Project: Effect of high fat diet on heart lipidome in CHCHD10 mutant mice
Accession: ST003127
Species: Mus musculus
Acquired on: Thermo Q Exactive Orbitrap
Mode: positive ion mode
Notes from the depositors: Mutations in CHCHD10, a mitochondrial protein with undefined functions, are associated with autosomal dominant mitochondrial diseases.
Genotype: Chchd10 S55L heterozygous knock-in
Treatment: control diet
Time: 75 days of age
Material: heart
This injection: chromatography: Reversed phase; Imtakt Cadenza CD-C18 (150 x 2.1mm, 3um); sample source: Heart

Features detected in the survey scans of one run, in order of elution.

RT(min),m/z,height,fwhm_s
20.29,880.6103,3.8e5,7
20.29,387.2886,3.8e5,7
20.29,361.2731,3.6e5,8
20.29,563.5507,3.6e5,18
20.29,1192.7759,2.9e5,9
20.29,1156.9741,2.8e5,6
20.31,825.6841,3.2e6,11
20.31,605.4534,2.5e6,13
20.31,1171.7534,1.0e6,13
20.31,669.5437,7.3e5,15
20.31,594.5814,3.3e5,7
20.31,696.5759,2.8e5,13
20.31,724.5206,2.5e5,9
20.33,830.6042,2.0e6,9
20.33,697.3647,1.5e6,9
20.33,691.5258,1.5e6,15
20.33,831.6534,9.2e5,15
20.33,631.5657,7.9e5,9
20.33,923.2899,7.0e5,7
20.33,922.2878,5.3e5,11
20.33,707.4999,5.0e5,16
20.33,738.5785,4.4e5,7
20.33,847.6665,4.2e5,9
20.33,474.4019,3.0e5,40
20.33,870.6199,2.8e5,8
20.33,816.6940,2.8e5,9
20.33,838.5596,2.5e5,19
20.35,756.5886,4.6e6,11
20.35,311.2574,2.6e6,12
20.39,850.6667,3.3e6,12
20.39,782.6469,9.9e5,9
20.39,764.6394,3.5e5,6
20.39,736.5847,3.4e5,8
20.39,820.6557,3.3e5,6
20.39,1181.9850,3.2e5,9
20.39,925.2877,2.8e5,7
20.41,826.5706,4.4e6,11
20.41,916.6779,1.6e6,9
20.41,742.5734,6.8e5,11
20.41,842.5426,3.8e5,6
20.41,627.5335,3.8e5,15
20.41,881.7096,2.6e5,7
20.43,770.6027,2.1e6,9
20.43,818.5421,6.8e5,5
20.43,848.5529,4.1e5,8
20.43,876.6835,4.0e5,12
20.43,833.6503,3.4e5,7
20.43,685.4345,2.5e5,9
20.45,824.5539,1.0e6,9
20.45,869.6718,5.4e5,12
20.45,914.7225,4.1e5,8
20.45,552.6073,3.4e5,7
20.45,1182.9885,3.3e5,9
20.45,536.1645,3.0e5,11
20.45,496.5083,2.3e5,8
20.47,888.6439,7.6e5,13
20.47,797.6223,7.5e5,7
20.47,846.6324,4.2e5,9
20.47,524.5395,4.0e5,6
20.49,890.6619,2.3e6,9
20.49,604.5061,2.2e6,8
20.49,610.5824,1.1e6,9
20.49,713.5904,8.3e5,16
20.49,672.5544,5.4e5,4
20.49,717.5421,4.9e5,13
20.49,684.5767,4.8e5,20
20.49,906.6258,3.8e5,12
20.49,639.6373,3.7e5,7
20.49,609.5929,2.9e5,6
20.49,1133.0983,2.5e5,5
20.49,264.2679,2.3e5,7
20.51,1181.0380,4.7e6,7
20.51,593.5134,3.8e6,9
20.51,550.6276,1.4e6,13
20.51,1154.0738,1.2e6,7
20.51,667.6696,9.7e5,11
20.51,653.6540,9.0e5,11
20.51,530.5291,7.4e5,8
20.51,700.4722,6.9e5,9
20.51,263.2364,6.7e5,9
20.51,624.6023,5.2e5,8
20.51,553.3891,3.7e5,20
20.51,526.4307,2.9e5,30
20.51,482.4043,2.8e5,14
20.51,733.5566,2.8e5,11
20.51,752.6358,2.7e5,14
20.53,652.5858,1.0e6,9
20.53,683.4832,5.2e5,9
20.53,611.5852,4.4e5,8
20.53,661.9499,2.7e5,15
20.53,633.5289,2.6e5,11
20.55,551.5500,1.6e6,9
20.55,652.6711,5.3e5,6
20.55,662.9477,4.6e5,33
20.55,895.5730,4.1e5,14
20.55,646.5237,2.8e5,14
20.56,664.5878,3.3e6,9
20.56,844.5800,1.4e6,9
20.56,994.7141,1.4e6,9
20.56,678.6018,1.4e6,9
20.56,600.5700,8.4e5,9
20.56,726.4891,8.0e5,8
20.56,962.7835,6.4e5,9
20.56,692.6165,5.0e5,8
20.56,793.5918,3.4e5,7
20.56,737.0575,3.2e5,25
20.56,676.9978,2.7e5,20
20.56,705.5272,2.6e5,8
20.58,826.6638,2.0e6,20
20.58,712.5854,1.5e6,15
20.58,972.7334,1.5e6,9
20.58,618.5808,1.1e6,9
20.58,829.5884,7.5e5,16
20.58,709.4966,5.8e5,7
20.58,698.5925,5.0e5,16
20.58,818.5650,3.1e5,13
20.58,823.6389,2.6e5,8
20.58,954.7243,2.6e5,6
20.60,806.6040,5.0e6,16
20.60,744.6250,2.9e6,11
20.60,1180.0894,1.1e6,7
20.62,630.5211,2.8e6,7
20.62,636.5994,1.7e6,9
20.62,782.5662,1.6e6,9
20.62,820.5819,1.5e6,9
20.62,693.6850,1.3e6,7
20.62,679.6702,1.0e6,8
20.62,714.5855,8.5e5,19
20.62,650.6179,6.3e5,7
20.62,740.5906,4.8e5,9
20.62,719.5433,4.5e5,14
20.62,756.5524,2.8e5,5
20.64,624.2351,3.3e6,9
20.64,665.5107,2.3e6,7
20.64,968.6981,1.7e6,6
20.64,691.5255,1.4e6,7
20.64,556.5443,5.9e5,7
20.64,682.4877,5.8e5,6
20.64,923.6062,5.3e5,6
20.64,1184.1240,4.5e5,6
20.64,708.5062,3.4e5,9
20.66,686.5707,3.9e6,12
20.66,946.7166,2.2e6,9
20.66,806.5693,4.8e5,9
20.66,707.4995,4.1e5,6
20.66,878.6594,4.1e5,8
20.66,832.5810,4.0e5,8
20.66,914.6577,3.4e5,11
20.68,892.6773,4.4e6,12
20.68,644.5963,1.3e6,9
20.68,626.5864,7.3e5,8
20.68,897.6342,3.1e5,6
20.68,1121.9949,3.0e5,8
20.68,328.3570,2.9e5,3
20.70,828.5870,1.6e6,15
20.70,855.6057,1.3e6,13
20.70,836.1668,1.1e6,6
20.70,828.6891,1.0e6,14
20.70,920.6405,9.0e5,9
20.70,726.5401,7.9e5,9
20.70,1022.7487,6.5e5,7
20.70,832.6551,3.9e5,9
20.70,762.6344,3.0e5,7
20.72,746.6038,1.7e6,12
20.72,854.6608,1.3e6,12
20.72,816.5832,1.3e6,8
20.72,903.6527,8.1e5,10
20.72,768.5880,6.9e5,10
20.72,912.6018,5.2e5,6
20.72,971.7550,3.2e5,6
20.74,874.6977,6.3e5,14
20.74,918.6925,4.6e5,10
20.74,860.6831,3.8e5,13
20.76,854.6032,2.5e6,13
20.76,838.6725,2.0e6,12
20.76,774.6577,1.1e6,17
20.76,872.6354,7.3e5,6
20.76,856.6061,6.4e5,10
20.78,775.6688,2.1e6,12
20.78,819.6934,1.8e6,10
20.78,800.6735,1.6e6,13
20.78,770.6498,1.1e6,9
20.78,855.6654,7.8e5,13
20.78,850.6659,7.6e5,15
20.78,1165.7623,6.2e5,8
20.78,752.5934,5.2e5,15
20.80,642.5447,3.2e6,9
20.80,1191.7778,2.1e6,13
20.80,802.6759,9.6e5,8
20.80,646.5495,8.0e5,7
20.80,625.5166,7.7e5,6
20.80,792.6780,5.7e5,9
20.80,880.6783,4.2e5,6
20.82,588.5570,3.4e6,9
20.82,385.2728,2.1e6,9
20.82,839.6953,2.0e6,9
20.82,846.6209,1.5e6,13
20.82,645.5438,8.6e5,9
20.82,648.5538,7.3e5,8
20.82,345.3263,7.2e5,9
20.82,647.5006,5.6e5,10
20.82,874.6306,4.0e5,9
20.84,604.5771,5.1e6,8
20.84,569.5396,1.6e6,8
20.84,609.5325,1.3e6,12
20.84,668.5603,1.2e6,11
20.84,1198.0861,1.2e6,8
20.84,706.5716,1.1e6,12
20.84,633.6156,5.8e5,10
20.84,647.6299,5.2e5,10
20.84,820.1484,3.8e5,8
20.86,810.1503,1.2e6,8
20.86,996.7332,7.4e5,12
20.86,712.6104,6.2e5,8
20.86,806.6396,5.2e5,8
20.86,651.5352,3.3e5,8
20.88,754.5723,1.4e6,13
20.88,598.5405,9.5e5,9
20.88,890.6580,7.0e5,11
20.88,821.6500,4.0e5,18
20.88,673.5139,3.4e5,5
20.88,695.5173,3.3e5,7
20.88,845.7170,3.2e5,16
20.90,732.6251,1.4e6,21
20.90,877.6389,9.8e5,14
20.90,918.7576,5.3e5,9
20.90,886.5855,3.6e5,6
20.90,613.5497,2.8e5,8
20.90,611.1834,2.4e5,13
20.91,762.6359,1.3e6,9
20.91,823.1598,7.7e5,12
20.91,827.6700,6.4e5,8
20.91,796.6636,5.0e5,11
20.91,868.6071,4.5e5,12
20.91,872.6337,3.9e5,7
20.91,707.5758,3.3e5,8
20.91,626.2335,3.0e5,11
20.91,643.5187,2.5e5,13
20.91,871.6194,2.5e5,8
20.93,894.6267,1.8e6,12
20.93,865.6468,1.2e6,13
20.93,920.6416,8.3e5,12
20.93,738.6228,6.0e5,13
20.93,603.4952,4.5e5,12
20.93,685.4349,3.6e5,25
20.93,1022.7488,2.8e5,7
20.93,880.6147,2.8e5,8
20.95,568.5658,1.3e6,8
20.95,779.5755,7.4e5,12
20.95,904.6817,4.3e5,7
20.95,553.3892,4.2e5,25
20.95,590.5476,3.0e5,8
20.95,910.6003,2.6e5,8
20.97,997.3080,4.0e5,10
20.99,712.5839,1.3e6,8
20.99,996.3090,3.5e5,10
20.99,832.6208,2.7e5,6
21.01,665.4894,1.4e6,11
21.01,615.4951,1.3e6,21
21.01,771.6353,6.4e5,8
21.01,717.5412,6.3e5,10
21.01,742.6172,4.7e5,11
21.01,918.6939,3.1e5,9
21.01,599.5023,2.5e5,21
21.03,649.5157,5.1e6,8
21.03,707.5001,2.7e6,9
21.03,653.5496,2.0e6,9
21.03,670.5764,2.0e6,9
21.03,675.5314,1.6e6,9
21.03,609.5229,1.1e6,7
21.03,341.3045,7.2e5,8
21.03,631.4690,4.3e5,22
21.03,670.5494,3.8e5,7
21.05,683.5003,1.9e6,9
21.05,629.5109,1.3e6,13
21.05,800.6157,1.3e6,26
21.05,645.5421,9.9e5,11
21.05,909.7068,8.5e5,13
21.05,850.6314,8.2e5,13
21.05,828.5868,7.2e5,9
21.05,311.2364,3.9e5,7
21.05,635.5404,3.2e5,11
21.05,879.7013,3.0e5,9
21.05,785.2328,2.9e5,5
21.05,389.3043,2.8e5,8
21.05,777.5614,2.4e5,21
21.05,589.5177,2.3e5,15
21.07,580.5655,4.9e6,8
21.07,693.5413,4.4e6,11
21.07,602.5472,2.7e6,9
21.07,806.6044,2.7e6,11
21.07,624.5552,2.1e6,18
21.07,758.6028,1.7e6,18
21.07,709.5164,1.6e6,9
21.07,650.5708,1.4e6,9
21.07,756.6336,1.0e6,14
21.07,828.6471,8.3e5,27
21.07,632.5970,7.9e5,9
21.07,655.5260,6.0e5,11
21.07,654.5788,4.9e5,8
21.07,728.5980,4.7e5,25
21.07,822.5978,4.7e5,17
21.07,645.4855,4.4e5,12
21.07,716.6188,3.1e5,7
21.07,651.5519,3.0e5,8
21.09,770.5659,2.3e6,9
21.09,782.6487,1.2e6,16
21.09,612.5911,9.8e5,14
21.09,818.5631,8.3e5,13
21.09,792.5505,8.1e5,14
21.09,671.5556,6.4e5,6
21.09,931.6885,4.7e5,14
21.09,769.4222,2.9e5,9
21.09,615.5898,2.8e5,8
21.11,796.5818,3.9e6,12
21.11,623.6188,2.2e6,13
21.11,894.6926,5.3e5,15
21.11,634.5742,4.1e5,11
21.13,1130.1245,3.7e6,8
21.13,624.6413,2.7e6,11
21.13,610.6252,2.5e6,9
21.13,603.5214,2.3e6,9
21.13,1152.1063,2.1e6,8
21.13,838.6818,1.8e6,13
21.13,982.7146,9.1e5,9
21.13,960.7329,7.5e5,11
21.13,892.6782,5.3e5,12
21.13,765.6420,4.7e5,16
21.13,633.5796,3.0e5,9
21.13,812.5539,2.8e5,9
21.13,281.2944,2.6e5,6
21.15,638.6549,4.3e6,12
21.15,609.6035,2.5e6,11
21.15,824.6150,1.3e6,12
21.15,282.2789,6.6e5,9
21.15,310.3099,5.9e5,9
21.15,720.6719,4.3e5,9
21.15,922.6559,3.8e5,11
21.15,826.5712,3.6e5,21
21.15,618.5444,3.3e5,9
21.15,769.5934,2.8e5,17
21.15,745.6220,2.7e5,13
21.17,782.6047,3.7e6,11
21.17,588.5711,2.9e6,11
21.17,628.5629,2.6e6,9
21.17,607.5850,1.8e6,9
21.17,387.2887,9.8e5,9
21.17,852.6830,8.6e5,13
21.17,1158.7832,5.4e5,11
21.17,1136.8012,5.1e5,9
21.17,728.6374,3.4e5,13
21.17,630.6170,3.1e5,9
21.17,755.6569,2.9e5,13
21.17,876.6829,2.8e5,9
21.17,623.5001,2.6e5,7
21.19,792.6680,1.6e6,9
21.19,848.6372,1.5e6,9
21.19,764.6385,8.9e5,18
21.19,744.5890,5.4e5,13
21.19,874.7330,2.7e5,8
21.21,804.6462,3.5e6,11
21.21,849.6807,9.9e5,11
21.21,800.6524,8.6e5,12
21.21,724.6077,2.9e5,19
21.21,369.3511,2.8e5,13
21.23,830.6617,4.4e6,15
21.25,833.7089,2.3e6,8
21.25,811.6637,1.8e6,6
21.25,822.6224,1.8e6,6
21.25,698.5919,8.6e5,21
21.25,880.6768,8.5e5,9
21.25,855.6933,4.6e5,6
21.27,766.6543,2.7e6,9
21.27,908.6421,1.6e6,11
21.27,774.6364,1.5e6,9
21.27,604.6016,5.6e5,8
21.27,622.6128,4.8e5,7
21.27,1010.7499,3.8e5,5
21.27,822.6724,3.8e5,14
21.27,900.6010,3.1e5,9
21.27,882.6258,3.0e5,5
21.27,958.8060,2.4e5,6
21.29,839.6380,2.9e6,9
21.29,824.1666,7.0e5,6
21.29,891.6550,7.0e5,8
21.29,860.6374,4.0e5,11
21.31,714.6026,1.8e6,9
21.31,754.6539,7.2e5,15
21.31,704.6169,7.1e5,11
21.31,719.5576,4.8e5,15
21.31,729.6018,2.4e5,31
21.31,922.7689,2.4e5,9
21.33,1160.0009,7.0e5,7
21.33,676.4717,3.6e5,7
21.35,1186.0169,3.7e6,8
21.35,627.5338,2.8e6,9
21.35,607.4693,2.2e6,9
21.35,361.2730,2.1e6,8
21.35,784.6209,1.2e6,8
21.35,895.6794,9.7e5,7
